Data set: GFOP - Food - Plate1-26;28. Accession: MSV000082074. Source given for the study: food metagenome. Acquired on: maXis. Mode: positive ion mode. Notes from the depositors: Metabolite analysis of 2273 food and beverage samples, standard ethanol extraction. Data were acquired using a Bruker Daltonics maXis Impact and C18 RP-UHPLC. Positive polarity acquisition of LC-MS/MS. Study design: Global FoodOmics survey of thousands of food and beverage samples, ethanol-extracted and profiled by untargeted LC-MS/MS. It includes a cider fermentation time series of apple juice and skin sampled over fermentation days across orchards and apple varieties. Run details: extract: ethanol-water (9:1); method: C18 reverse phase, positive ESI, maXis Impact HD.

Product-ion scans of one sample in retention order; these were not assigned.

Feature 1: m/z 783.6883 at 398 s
idx ProductMz rel_int
1 230.2487 100.0
2 231.2518 15.9
3 459.4902 12.4
4 460.4964 4.7

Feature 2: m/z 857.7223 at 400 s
idx ProductMz rel_int
1 230.2485 100.0
2 231.2518 15.0
3 232.2546 1.1
4 459.4893 23.7
5 460.4924 7.8
6 461.4966 1.2

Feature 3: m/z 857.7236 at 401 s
idx ProductMz rel_int
1 230.2487 100.0
2 231.2512 15.7
3 232.2573 1.0
4 459.4898 20.2
5 460.4928 6.5

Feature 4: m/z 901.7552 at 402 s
idx ProductMz rel_int
1 230.2482 100.0
2 231.2517 13.8
3 232.2581 1.2
4 459.4893 30.9
5 460.4944 10.4
6 461.4946 1.1

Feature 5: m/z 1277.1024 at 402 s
idx ProductMz rel_int
1 230.2485 95.1
2 231.2518 14.5
3 232.2543 1.1
4 459.4891 100.0
5 460.4926 30.5
6 461.4966 4.6

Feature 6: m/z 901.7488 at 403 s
idx ProductMz rel_int
1 230.2483 100.0
2 231.2523 15.3
3 232.2545 1.6
4 459.4896 31.8
5 460.4939 9.1
6 461.4933 1.6

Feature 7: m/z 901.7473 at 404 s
idx ProductMz rel_int
1 230.2485 100.0
2 231.2522 16.5
3 232.2546 1.4
4 459.4893 26.9
5 460.4930 7.9
6 461.4963 1.2

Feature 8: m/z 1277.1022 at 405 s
idx ProductMz rel_int
1 230.2485 91.7
2 231.2518 14.4
3 232.2542 1.2
4 459.4896 100.0
5 460.4930 30.6
6 461.4955 4.6

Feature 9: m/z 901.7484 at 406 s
idx ProductMz rel_int
1 230.2485 100.0
2 231.2513 16.2
3 459.4894 27.6
4 460.4937 7.6
5 461.5015 1.3

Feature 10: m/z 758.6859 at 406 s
idx ProductMz rel_int
1 230.2486 100.0
2 231.2518 54.3
3 232.2547 12.7
4 459.4897 8.2
5 460.4927 9.2
6 461.4962 6.6

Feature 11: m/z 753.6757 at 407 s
idx ProductMz rel_int
1 230.2487 100.0
2 231.2517 28.5
3 232.2546 2.0
4 459.4894 28.7
5 460.4927 9.2
6 461.4951 1.2

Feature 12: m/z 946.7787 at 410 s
idx ProductMz rel_int
1 230.2486 100.0
2 231.2521 14.8
3 232.2542 1.7
4 459.4894 31.8
5 460.4928 9.8
6 461.4969 1.6

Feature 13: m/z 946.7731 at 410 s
idx ProductMz rel_int
1 230.2485 100.0
2 231.2517 14.2
3 232.2555 1.5
4 459.4892 29.5
5 460.4925 8.6
6 461.4949 1.2

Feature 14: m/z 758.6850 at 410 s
idx ProductMz rel_int
1 230.2486 100.0
2 231.2518 53.9
3 232.2548 12.9
4 459.4894 8.4
5 460.4927 9.5
6 461.4960 6.6

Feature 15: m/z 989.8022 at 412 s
idx ProductMz rel_int
1 230.2485 100.0
2 231.2519 15.5
3 232.2559 1.5
4 459.4892 37.6
5 460.4926 11.5
6 461.4945 1.8

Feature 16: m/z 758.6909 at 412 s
idx ProductMz rel_int
1 230.2486 100.0
2 231.2519 53.5
3 232.2548 12.5
4 459.4897 8.4
5 460.4930 9.6
6 461.4958 6.5

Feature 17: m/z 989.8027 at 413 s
idx ProductMz rel_int
1 230.2485 100.0
2 231.2516 14.7
3 459.4891 33.4
4 460.4937 10.7
5 461.4964 2.0

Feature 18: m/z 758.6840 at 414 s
idx ProductMz rel_int
1 230.2486 100.0
2 231.2518 54.2
3 232.2547 12.8
4 459.4897 8.5
5 460.4931 9.4
6 461.4963 6.7

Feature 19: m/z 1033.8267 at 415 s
idx ProductMz rel_int
1 230.2484 100.0
2 231.2518 16.6
3 232.2538 1.4
4 459.4895 41.9
5 460.4922 11.2
6 461.4971 2.1

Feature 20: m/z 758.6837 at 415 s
idx ProductMz rel_int
1 230.2485 100.0
2 231.2517 54.7
3 232.2546 12.9
4 459.4891 8.8
5 460.4925 9.8
6 461.4954 6.8

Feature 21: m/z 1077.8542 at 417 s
idx ProductMz rel_int
1 230.2486 100.0
2 231.2525 12.8
3 232.2545 1.5
4 459.4888 41.7
5 460.4926 12.8
6 461.4955 2.0

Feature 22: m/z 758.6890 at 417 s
idx ProductMz rel_int
1 230.2486 100.0
2 231.2518 53.7
3 232.2548 13.1
4 459.4899 8.6
5 460.4931 9.7
6 461.4957 6.6

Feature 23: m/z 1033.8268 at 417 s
idx ProductMz rel_int
1 230.2481 100.0
2 231.2521 16.3
3 232.2581 1.9
4 459.4899 36.5
5 460.4898 14.4
6 461.4962 2.2

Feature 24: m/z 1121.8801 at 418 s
idx ProductMz rel_int
1 230.2486 100.0
2 231.2520 17.6
3 232.2555 1.2
4 459.4895 48.1
5 460.4940 14.0
6 461.4993 2.3

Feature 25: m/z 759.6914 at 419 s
idx ProductMz rel_int
1 230.2485 100.0
2 231.2517 73.5
3 232.2551 21.1
4 233.2572 3.6
5 459.4893 5.8
6 460.4927 11.5
7 461.4958 6.6
8 462.4986 3.0

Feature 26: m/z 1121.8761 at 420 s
idx ProductMz rel_int
1 230.2489 100.0
2 231.2527 15.2
3 459.4905 52.3
4 460.4935 15.2
5 461.4958 3.5

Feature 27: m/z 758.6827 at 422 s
idx ProductMz rel_int
1 230.2487 100.0
2 231.2520 54.0
3 232.2548 12.7
4 459.4899 8.4
5 460.4930 9.3
6 461.4961 6.3

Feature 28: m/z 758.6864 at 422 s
idx ProductMz rel_int
1 230.2489 100.0
2 231.2521 55.1
3 232.2551 12.9
4 459.4901 8.7
5 460.4937 9.3
6 461.4965 6.6

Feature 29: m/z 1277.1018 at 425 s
idx ProductMz rel_int
1 230.2486 94.5
2 231.2518 14.3
3 232.2550 1.1
4 459.4896 100.0
5 460.4930 31.5
6 461.4959 4.4

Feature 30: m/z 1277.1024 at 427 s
idx ProductMz rel_int
1 230.2487 96.4
2 231.2516 14.9
3 232.2544 1.2
4 459.4896 100.0
5 460.4927 30.9
6 461.4968 4.1

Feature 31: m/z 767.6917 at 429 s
idx ProductMz rel_int
1 230.2484 70.6
2 231.2522 10.9
3 244.2641 100.0
4 245.2675 17.4
5 246.2706 1.3
6 473.5051 23.7
7 474.5088 7.5
8 475.5127 1.2

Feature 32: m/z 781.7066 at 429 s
idx ProductMz rel_int
1 230.2486 91.8
2 231.2518 13.9
3 232.2551 1.1
4 258.2799 100.0
5 259.2833 18.5
6 260.2863 1.7
7 487.5209 33.8
8 488.5241 11.0
9 489.5266 1.7

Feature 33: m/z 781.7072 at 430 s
idx ProductMz rel_int
1 230.2487 92.8
2 231.2518 14.2
3 232.2549 1.0
4 258.2801 100.0
5 259.2833 18.4
6 260.2860 1.7
7 487.5211 31.4
8 488.5245 10.5
9 489.5271 1.6

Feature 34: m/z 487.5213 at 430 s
idx ProductMz rel_int
1 212.2375 1.9
2 230.2485 94.7
3 231.2519 15.9
4 232.2553 1.2
5 240.2691 2.5
6 258.2799 100.0
7 259.2831 20.7
8 260.2868 1.5

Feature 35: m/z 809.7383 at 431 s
idx ProductMz rel_int
1 258.2801 100.0
2 259.2833 22.4
3 260.2860 2.2
4 515.5521 21.2
5 516.5552 7.5
6 517.5582 1.3

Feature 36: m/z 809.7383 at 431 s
idx ProductMz rel_int
1 258.2802 100.0
2 258.7365 1.2
3 259.2831 28.0
4 260.2859 2.7
5 515.5522 26.0
6 516.5555 9.2
7 517.5580 1.6

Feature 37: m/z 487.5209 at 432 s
idx ProductMz rel_int
1 212.2365 1.7
2 230.2486 90.2
3 231.2520 15.9
4 232.2543 1.0
5 240.2699 2.3
6 258.2799 100.0
7 259.2835 19.4
8 260.2876 1.7

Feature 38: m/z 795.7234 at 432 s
idx ProductMz rel_int
1 244.2640 100.0
2 245.2681 17.6
3 246.2696 1.6
4 258.2796 85.1
5 259.2821 14.6
6 260.2883 1.7
7 272.2957 2.5
8 501.5365 19.3
9 502.4604 1.4
10 502.5406 7.8

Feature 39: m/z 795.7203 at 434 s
idx ProductMz rel_int
1 230.2481 12.7
2 244.2646 100.0
3 245.2685 15.8
4 246.2732 3.5
5 258.2795 92.9
6 259.2834 13.0
7 487.5193 5.3
8 501.5370 23.0
9 502.4626 4.0
10 502.5406 7.0

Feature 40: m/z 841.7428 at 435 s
idx ProductMz rel_int
1 230.2470 5.0
2 258.2796 100.0
3 259.2824 18.4
4 260.2851 1.2
5 515.5513 18.7
6 516.5529 6.9
7 517.5595 1.2

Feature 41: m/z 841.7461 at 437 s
idx ProductMz rel_int
1 230.2474 2.4
2 258.2798 100.0
3 259.2833 16.8
4 515.5515 18.1
5 516.5534 7.7
6 517.5638 1.0

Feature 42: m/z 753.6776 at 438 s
idx ProductMz rel_int
1 230.2482 100.0
2 231.2514 14.9
3 232.2552 1.3
4 258.2793 29.9
5 259.2840 5.9
6 459.4890 11.6
7 460.4919 4.0
8 487.5222 2.3

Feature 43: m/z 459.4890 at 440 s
idx ProductMz rel_int
1 89.0601 3.6
2 133.0868 5.0
3 151.0974 2.2
4 177.1140 1.7
5 195.1229 7.4
6 230.2485 100.0
7 231.2516 15.9
8 232.2549 2.1
9 258.2802 37.5
10 259.2820 7.3

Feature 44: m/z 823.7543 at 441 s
idx ProductMz rel_int
1 258.2799 100.0
2 259.2832 18.3
3 260.2858 1.9
4 515.5521 15.1
5 516.5554 5.3

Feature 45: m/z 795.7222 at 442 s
idx ProductMz rel_int
1 212.2375 1.2
2 230.2483 95.5
3 231.2518 15.7
4 232.2546 1.4
5 258.2795 100.0
6 259.2834 17.2
7 260.2868 1.6
8 487.3618 1.9
9 487.5208 19.1
10 488.5266 5.2

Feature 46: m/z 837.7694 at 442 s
idx ProductMz rel_int
1 258.2799 100.0
2 259.2831 18.6
3 260.2862 1.8
4 515.5519 20.7
5 516.5551 7.2
6 517.5583 1.3

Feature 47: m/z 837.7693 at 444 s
idx ProductMz rel_int
1 258.2801 100.0
2 258.7364 1.2
3 259.2832 27.2
4 260.2860 2.6
5 515.5522 29.2
6 516.5554 10.3
7 517.5581 1.8

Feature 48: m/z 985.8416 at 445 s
idx ProductMz rel_int
1 258.2797 100.0
2 259.2829 16.9
3 260.2867 1.4
4 515.5516 34.4
5 516.5548 11.9
6 517.5576 2.4

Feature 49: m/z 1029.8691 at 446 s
idx ProductMz rel_int
1 258.2801 100.0
2 259.2829 19.0
3 260.2870 1.6
4 515.5524 40.0
5 516.5552 13.0
6 517.5579 2.5

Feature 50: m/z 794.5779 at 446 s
idx ProductMz rel_int
1 212.2379 11.3
2 213.2414 2.5
3 214.2528 2.3
4 258.2798 100.0
5 259.2829 18.0
6 260.2856 1.4
7 457.3498 2.4
8 794.5781 3.6

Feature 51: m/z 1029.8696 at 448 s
idx ProductMz rel_int
1 258.2799 100.0
2 259.2838 17.9
3 260.2852 1.8
4 515.5520 37.3
5 516.5558 12.5
6 517.5583 2.6

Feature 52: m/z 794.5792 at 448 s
idx ProductMz rel_int
1 212.2377 17.1
2 213.2422 3.6
3 214.2538 3.7
4 258.2797 100.0
5 259.2831 18.3
6 260.2872 2.1
7 457.3509 3.1
8 794.5803 2.8

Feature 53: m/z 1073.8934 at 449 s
idx ProductMz rel_int
1 258.2799 100.0
2 259.2838 17.4
3 260.2866 1.7
4 515.5526 40.9
5 516.5554 13.7
6 517.5606 2.4

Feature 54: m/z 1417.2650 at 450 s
idx ProductMz rel_int
1 258.2800 85.5
2 259.2834 16.0
3 260.2860 1.4
4 515.5519 100.0
5 516.5552 33.3
6 517.5583 6.1

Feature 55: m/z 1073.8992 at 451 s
idx ProductMz rel_int
1 258.2798 100.0
2 259.2825 16.7
3 260.2863 1.4
4 515.5518 34.7
5 516.5543 12.5
6 517.5598 1.9

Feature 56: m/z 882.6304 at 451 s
idx ProductMz rel_int
1 258.2793 100.0
2 259.2828 22.6
3 260.2832 2.4
4 545.4028 17.0
5 546.4061 5.5
6 882.6291 9.0

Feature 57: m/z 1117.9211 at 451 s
idx ProductMz rel_int
1 258.2799 100.0
2 259.2830 15.4
3 260.2851 1.2
4 515.5516 44.1
5 516.5549 15.0
6 517.5579 2.8

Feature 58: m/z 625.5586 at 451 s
idx ProductMz rel_int
1 258.2798 87.2
2 259.2836 17.9
3 455.9873 3.4
4 477.9900 6.3
5 540.0101 15.1
6 545.3998 8.3
7 558.0185 7.8
8 622.0295 100.0
9 623.0334 32.7
10 624.0343 8.8

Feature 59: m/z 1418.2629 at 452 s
idx ProductMz rel_int
1 258.2799 86.9
2 259.2834 16.4
3 260.2861 1.4
4 515.5521 100.0
5 516.5551 33.5
6 517.5584 6.7

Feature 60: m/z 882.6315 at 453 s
idx ProductMz rel_int
1 258.2800 100.0
2 259.2827 24.0
3 260.2853 1.7
4 545.4029 15.9
5 546.4047 5.7
6 547.4127 1.2
7 882.6309 7.2

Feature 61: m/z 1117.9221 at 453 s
idx ProductMz rel_int
1 258.2798 100.0
2 259.2844 14.9
3 260.2866 2.5
4 515.5521 44.2
5 516.5548 14.1
6 517.5555 2.8

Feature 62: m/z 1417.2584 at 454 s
idx ProductMz rel_int
1 258.2800 85.9
2 259.2834 15.5
3 260.2863 1.3
4 515.5521 100.0
5 516.5556 33.5
6 517.5593 5.9

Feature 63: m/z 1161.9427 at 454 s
idx ProductMz rel_int
1 258.2194 1.7
2 258.2801 100.0
3 259.2834 20.3
4 515.5530 48.2
5 516.5558 17.3
6 517.5621 3.0

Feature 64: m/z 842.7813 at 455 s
idx ProductMz rel_int
1 258.2801 100.0
2 259.2834 57.8
3 260.2864 11.6
4 515.5521 9.0
5 516.5554 12.4
6 517.5588 7.1
7 518.5613 1.1

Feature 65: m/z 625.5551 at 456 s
idx ProductMz rel_int
1 258.2803 96.8
2 259.2824 16.2
3 393.9701 4.5
4 475.9956 4.6
5 477.9937 6.6
6 540.0087 17.5
7 558.0130 5.8
8 622.0293 100.0
9 623.0321 36.5
10 624.0371 6.3

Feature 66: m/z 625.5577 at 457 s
idx ProductMz rel_int
1 258.2798 100.0
2 259.2814 15.8
3 393.9681 3.9
4 475.9920 3.4
5 477.9919 5.0
6 540.0060 15.5
7 558.0163 5.8
8 622.0292 95.2
9 623.0318 36.3
10 624.0379 6.1

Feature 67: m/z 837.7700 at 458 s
idx ProductMz rel_int
1 258.2802 100.0
2 258.7370 1.7
3 258.9249 1.1
4 259.2833 37.6
5 260.2859 3.8
6 515.5526 35.6
7 516.5556 14.7
8 517.5582 2.5

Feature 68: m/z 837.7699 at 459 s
idx ProductMz rel_int
1 258.2802 100.0
2 258.7370 1.6
3 258.9250 1.1
4 259.2833 36.2
5 260.2861 3.5
6 515.5526 35.6
7 516.5558 14.7
8 517.5583 2.6

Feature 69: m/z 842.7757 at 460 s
idx ProductMz rel_int
1 258.2802 100.0
2 259.2835 58.7
3 260.2865 11.5
4 515.5525 8.7
5 516.5558 11.8
6 517.5590 7.1
7 518.5610 1.1

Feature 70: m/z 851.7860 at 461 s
idx ProductMz rel_int
1 258.2801 68.2
2 259.2832 13.4
3 260.2873 1.1
4 272.2960 100.0
5 273.2993 19.0
6 274.3024 1.6
7 529.5682 23.2
8 530.5714 8.9
9 531.5749 1.8

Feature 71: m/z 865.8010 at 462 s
idx ProductMz rel_int
1 258.2800 95.3
2 259.2834 17.1
3 260.2868 1.6
4 286.3115 100.0
5 287.3150 19.7
6 288.3179 1.9
7 543.5835 37.6
8 544.5865 14.2
9 545.5901 2.6

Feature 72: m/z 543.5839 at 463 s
idx ProductMz rel_int
1 240.2675 1.9
2 258.2801 98.1
3 259.2837 20.3
4 260.2852 1.7
5 268.3001 2.1
6 286.3111 100.0
7 287.3148 19.9
8 288.3147 1.5

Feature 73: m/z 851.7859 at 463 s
idx ProductMz rel_int
1 258.2799 71.6
2 259.2829 12.1
3 260.2886 1.3
4 272.2954 100.0
5 273.2989 19.0
6 274.3035 1.1
7 286.3116 4.1
8 529.5674 24.4
9 530.5703 9.6
10 531.5715 1.1

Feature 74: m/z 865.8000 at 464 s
idx ProductMz rel_int
1 258.2798 95.4
2 259.2834 17.4
3 260.2868 1.5
4 286.3112 100.0
5 287.3146 19.3
6 288.3179 2.0
7 543.5831 34.6
8 544.5862 12.9
9 545.5897 2.4

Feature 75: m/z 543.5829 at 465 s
idx ProductMz rel_int
1 240.2713 1.6
2 258.2799 91.7
3 259.2838 16.5
4 260.2851 1.4
5 268.3032 1.5
6 286.3112 100.0
7 287.3151 18.0
8 288.3183 1.1

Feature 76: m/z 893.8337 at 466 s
idx ProductMz rel_int
1 286.3112 100.0
2 287.3146 19.0
3 288.3172 2.0
4 571.6141 19.9
5 572.6174 7.7
6 573.6204 1.5

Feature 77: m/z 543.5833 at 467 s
idx ProductMz rel_int
1 240.2682 1.2
2 258.2798 97.3
3 259.2827 16.5
4 260.2863 1.6
5 268.3011 2.2
6 286.3111 100.0
7 287.3147 20.2
8 288.3173 2.0

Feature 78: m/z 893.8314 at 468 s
idx ProductMz rel_int
1 286.3112 100.0
2 287.3146 19.1
3 288.3171 1.9
4 571.6144 19.7
5 572.6174 8.0
6 573.6196 1.5

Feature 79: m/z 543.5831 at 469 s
idx ProductMz rel_int
1 240.2703 1.5
2 258.2797 96.9
3 259.2828 17.7
4 260.2873 1.5
5 268.3018 2.1
6 286.3111 100.0
7 287.3145 20.7
8 288.3189 1.9

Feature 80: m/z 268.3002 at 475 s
idx ProductMz rel_int
1 228.2687 7.9
2 268.3009 100.0

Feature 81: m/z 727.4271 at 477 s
idx ProductMz rel_int
1 286.3108 28.5
2 287.3146 6.1
3 647.4701 100.0
4 648.4733 37.3
5 649.4767 8.2
6 650.4813 1.4

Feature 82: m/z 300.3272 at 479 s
idx ProductMz rel_int
1 62.0629 4.5
2 72.0803 6.5
3 76.0778 5.5
4 85.1025 5.5
5 257.3041 3.5
6 282.3180 23.0
7 283.3213 7.8
8 300.3270 100.0

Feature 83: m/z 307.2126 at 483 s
idx ProductMz rel_int
1 121.0130 28.4
2 137.0087 56.2
3 153.0034 50.2
4 155.0181 35.3
5 156.9983 8.5
6 171.0132 100.0
7 172.0134 12.7
8 173.0141 6.8
9 223.1168 8.0
10 270.3120 8.5

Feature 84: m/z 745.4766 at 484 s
idx ProductMz rel_int
1 142.9394 11.4
2 200.2402 1.6
3 373.2321 2.1
4 395.1605 3.7
5 395.2208 90.0
6 396.2243 19.9
7 397.2141 4.7
8 413.2379 2.7
9 501.2638 3.7
10 745.4815 100.0

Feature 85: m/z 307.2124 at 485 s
idx ProductMz rel_int
1 121.0152 20.2
2 137.0079 41.5
3 149.0236 9.5
4 153.0030 49.9
5 155.0183 40.5
6 171.0139 100.0
7 172.0151 11.4
8 173.0119 6.5
9 223.1192 12.3
10 239.1168 5.6

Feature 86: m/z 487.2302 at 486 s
idx ProductMz rel_int
1 113.9643 41.8
2 131.9734 48.9
3 211.9328 20.8
4 230.2439 13.1
5 325.2190 32.3
6 341.2128 25.7
7 343.2293 100.0
8 344.2360 27.9
9 361.2410 24.8
10 485.3799 19.1

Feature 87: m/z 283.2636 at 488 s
idx ProductMz rel_int
1 71.0871 4.6
2 242.2844 100.0
3 243.2873 15.1
4 268.3001 80.5

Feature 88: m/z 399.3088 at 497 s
idx ProductMz rel_int
1 183.1733 21.5
2 399.3073 100.0

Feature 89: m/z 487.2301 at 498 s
idx ProductMz rel_int
1 113.9639 48.2
2 131.9734 27.5
3 230.2487 22.8
4 325.2188 29.6
5 341.2166 14.2
6 342.2166 11.1
7 343.2293 100.0
8 344.2332 14.8
9 361.2436 14.3
10 485.3860 13.0

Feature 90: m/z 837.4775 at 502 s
idx ProductMz rel_int
1 211.9319 67.7
2 229.9419 45.1
3 230.2495 100.0
4 258.2795 81.0
5 343.2314 51.9
6 423.1886 26.7
7 441.1964 43.6
8 459.2076 48.8
9 482.2271 17.3
10 487.5219 25.7

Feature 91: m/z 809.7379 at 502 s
idx ProductMz rel_int
1 230.2483 100.0
2 231.2518 18.0
3 232.2547 2.2
4 258.2782 4.8
5 304.8976 1.1
6 314.3436 1.3
7 459.4887 18.8
8 460.4915 5.2
9 461.4982 1.1

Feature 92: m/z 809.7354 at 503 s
idx ProductMz rel_int
1 197.9890 1.3
2 211.9312 2.6
3 230.2485 100.0
4 231.2516 18.8
5 258.2807 4.5
6 259.2856 1.3
7 304.8936 1.7
8 459.4890 16.8
9 460.4922 6.9
10 461.4904 1.1

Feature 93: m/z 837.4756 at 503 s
idx ProductMz rel_int
1 211.9315 67.9
2 229.9420 60.2
3 230.2487 100.0
4 258.2786 78.8
5 343.2314 74.5
6 423.1856 37.0
7 441.1988 50.7
8 459.2077 68.2
9 464.2137 22.6
10 487.5205 29.6

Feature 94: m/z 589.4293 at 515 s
idx ProductMz rel_int
1 89.0601 2.3
2 200.2366 3.7
3 230.2485 22.5
4 231.2538 4.1
5 558.0163 3.6
6 589.4296 100.0

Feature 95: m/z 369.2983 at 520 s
idx ProductMz rel_int
1 156.1747 4.1
2 198.2221 34.1
3 199.2245 4.7
4 202.2182 3.6
5 212.2374 31.1
6 213.2393 2.9
7 216.2331 4.6
8 254.2805 4.6
9 352.3931 9.8
10 369.2982 100.0

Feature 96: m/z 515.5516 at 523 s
idx ProductMz rel_int
1 154.9314 2.6
2 200.2378 2.8
3 230.2494 14.0
4 231.2522 3.8
5 240.2599 2.1
6 258.2797 100.0
7 259.2837 22.2
8 260.2909 3.4
9 286.3094 10.4
10 425.2223 1.8

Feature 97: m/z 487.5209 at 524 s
idx ProductMz rel_int
1 212.2389 5.6
2 214.2527 5.3
3 230.2484 100.0
4 231.2505 20.2
5 240.2687 7.2
6 242.2841 7.8
7 258.2795 95.7
8 259.2835 21.7
9 343.2292 10.0
10 485.4710 8.8

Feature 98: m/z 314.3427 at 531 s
idx ProductMz rel_int
1 271.3152 5.5
2 296.3293 18.2
3 314.3441 100.0

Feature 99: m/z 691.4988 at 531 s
idx ProductMz rel_int
1 89.0590 1.0
2 142.9390 1.8
3 230.2444 1.2
4 339.1595 4.0
5 340.1654 0.9
6 384.4204 4.2
7 395.2218 6.6
8 396.2319 1.4
9 398.2183 0.9
10 691.4965 100.0

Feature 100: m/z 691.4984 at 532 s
idx ProductMz rel_int
1 142.9402 4.6
2 230.2471 4.3
3 339.1623 15.3
4 367.1891 4.8
5 384.4219 18.3
6 385.4266 3.5
7 395.2228 16.5
8 396.2239 4.2
9 689.3799 2.7
10 691.4990 100.0
